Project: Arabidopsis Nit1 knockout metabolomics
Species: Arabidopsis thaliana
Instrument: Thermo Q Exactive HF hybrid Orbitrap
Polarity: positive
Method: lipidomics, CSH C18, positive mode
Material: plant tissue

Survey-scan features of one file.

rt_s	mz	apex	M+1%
463	892.2454	2.5e6	78
463	613.5718	2.2e6	53
463	908.7175	1.7e6	59
463	789.5949	1.3e6	66
463	209.0812	1.1e6	8
463	448.8413	6.2e5	41
463	546.5260	6.1e5	45
463	769.4896	5.8e5	42
463	750.6309	4.9e5	-
463	425.8021	4.8e5	57
463	609.5616	4.5e5	41
463	393.2916	4.2e5	-
463	130.1615	3.7e5	-
463	896.6737	3.7e5	37
463	279.1456	3.4e5	-
463	663.4550	3.3e5	-
464	409.3836	1.9e6	35
464	882.0288	6.5e5	111
464	895.5387	4.1e5	-
465	630.5986	1.2e6	41
465	653.5643	1.2e6	49
465	163.1331	1.8e6	-
466	633.5440	1.3e6	38
466	628.5887	6.2e5	45
466	593.5512	5.1e5	45
466	214.1465	4.0e5	-
466	276.1992	3.4e5	-
467	226.9516	6.5e5	-
467	646.5933	5.2e5	60
467	216.9231	5.1e5	-
468	784.5501	1.4e6	46
468	722.6460	3.8e5	61
468	392.7786	3.6e5	41
468	214.0743	6.1e5	-
468	180.1597	3.5e5	-
468	214.1021	1.5e6	-
468	214.0804	1.5e6	-
469	835.6440	2.7e6	-
469	837.6503	5.9e5	-
470	131.1631	1.6e6	-
470	830.6887	1.6e6	57
470	836.6474	1.5e6	-
470	395.3678	5.9e5	31
470	317.1153	4.5e5	-
470	323.1971	3.7e5	-
471	1037.7944	3.3e5	89
471	130.1615	3.4e5	-
472	782.6458	9.7e5	63
472	536.4384	3.5e5	49
472	877.6339	3.2e5	68
472	690.6385	1.0e6	42
473	668.6563	3.1e6	49
473	397.3835	2.6e6	33
473	1002.7752	1.1e6	66
473	854.6651	1.1e6	55
473	1007.7297	4.5e5	-
473	846.6965	3.7e5	77
473	710.6668	1.6e6	51
473	595.4731	1.3e6	36
473	597.4888	1.2e6	36
473	575.5044	7.3e5	46
473	680.6568	7.0e5	39
473	590.5881	4.6e5	41
473	1032.8411	4.2e5	80
473	769.4879	3.8e5	-
474	747.6081	6.4e5	-
474	212.2381	3.5e5	-
475	423.2896	9.6e5	35
475	813.5702	4.8e5	59
475	749.6238	4.1e5	-
475	878.7053	3.3e5	-
475	732.6481	5.6e5	57
476	784.6611	6.2e5	73
476	247.1669	5.7e5	-
476	790.6199	4.7e5	-
476	285.0101	3.5e5	-
476	225.0430	3.5e5	-
476	226.5610	3.0e6	12
476	957.2726	2.6e6	-
476	226.8110	2.6e6	-
476	227.0606	2.3e6	28
476	226.8183	1.6e6	47
476	907.1550	1.5e6	92
476	227.0678	1.4e6	25
476	227.3105	1.3e6	14
476	976.3376	9.2e5	80
476	893.2364	9.1e5	49
476	789.6176	5.1e5	-
476	304.2114	5.0e5	-
476	908.1225	4.3e5	-
476	958.2707	2.7e6	93
476	933.2724	2.6e6	84
476	226.5683	1.8e6	-
476	907.3453	1.8e6	82
476	891.2396	9.2e5	-
476	892.2400	8.6e5	-
476	907.3968	6.3e5	-
476	962.3231	4.9e5	-
476	146.0636	3.7e5	-
477	141.0009	3.7e6	-
